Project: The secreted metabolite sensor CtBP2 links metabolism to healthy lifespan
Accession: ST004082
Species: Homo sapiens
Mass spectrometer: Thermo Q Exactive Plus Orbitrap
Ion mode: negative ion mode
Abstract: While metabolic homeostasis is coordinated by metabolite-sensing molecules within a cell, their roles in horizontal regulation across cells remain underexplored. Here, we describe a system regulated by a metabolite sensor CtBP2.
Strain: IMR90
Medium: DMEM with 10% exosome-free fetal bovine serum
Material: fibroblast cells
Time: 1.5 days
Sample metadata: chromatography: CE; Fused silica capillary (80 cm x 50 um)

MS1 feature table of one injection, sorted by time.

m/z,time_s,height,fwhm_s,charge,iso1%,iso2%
248.023,961,1.6e4,14,1,12,11
108.996,962,4.2e4,7,-,-,-
96.960,962,8.0e3,2,-,-,-
346.000,962,6.6e3,15,-,-,-
80.963,962,6.3e3,16,-,-,-
176.936,963,5.2e4,9,-,-,-
362.928,963,1.5e4,6,-,-,-
76.970,963,2.0e4,5,-,-,-
75.561,964,2.1e4,12,-,-,-
264.952,964,1.4e4,7,-,-,-
166.975,964,2.2e4,7,1,5,-
94.981,965,5.6e4,3,-,-,-
76.970,965,1.9e4,4,-,-,-
155.002,965,1.4e4,29,-,-,-
254.913,965,5.0e3,10,-,-,-
94.981,966,5.5e4,6,-,-,-
98.974,966,9.7e3,11,-,-,-
115.003,967,1.1e4,2,-,-,-
78.958,968,5.6e3,4,-,-,-
108.996,968,4.1e4,12,-,-,-
75.561,968,2.0e4,3,-,-,-
145.014,969,6.4e4,5,-,-,-
101.024,970,1.6e4,9,1,9,-
242.991,971,1.2e4,14,1,9,-
71.014,971,5.8e3,3,-,-,-
145.014,971,8.0e4,9,1,5,-
176.936,971,4.4e4,6,-,-,-
275.021,971,4.1e4,9,1,9,4
328.968,971,2.1e4,11,-,-,-
75.561,971,2.0e4,7,-,-,-
89.024,971,1.2e4,11,-,-,-
230.991,972,1.2e5,10,1,6,-
133.017,972,1.5e4,6,1,10,-
365.012,973,1.3e4,11,1,13,-
267.035,973,1.1e4,8,1,13,-
115.004,974,6.0e4,5,-,-,-
71.014,974,6.8e3,5,-,-,-
340.968,974,5.3e3,10,-,-,-
274.025,974,1.1e4,10,-,-,-
555.994,976,5.4e3,3,-,-,-
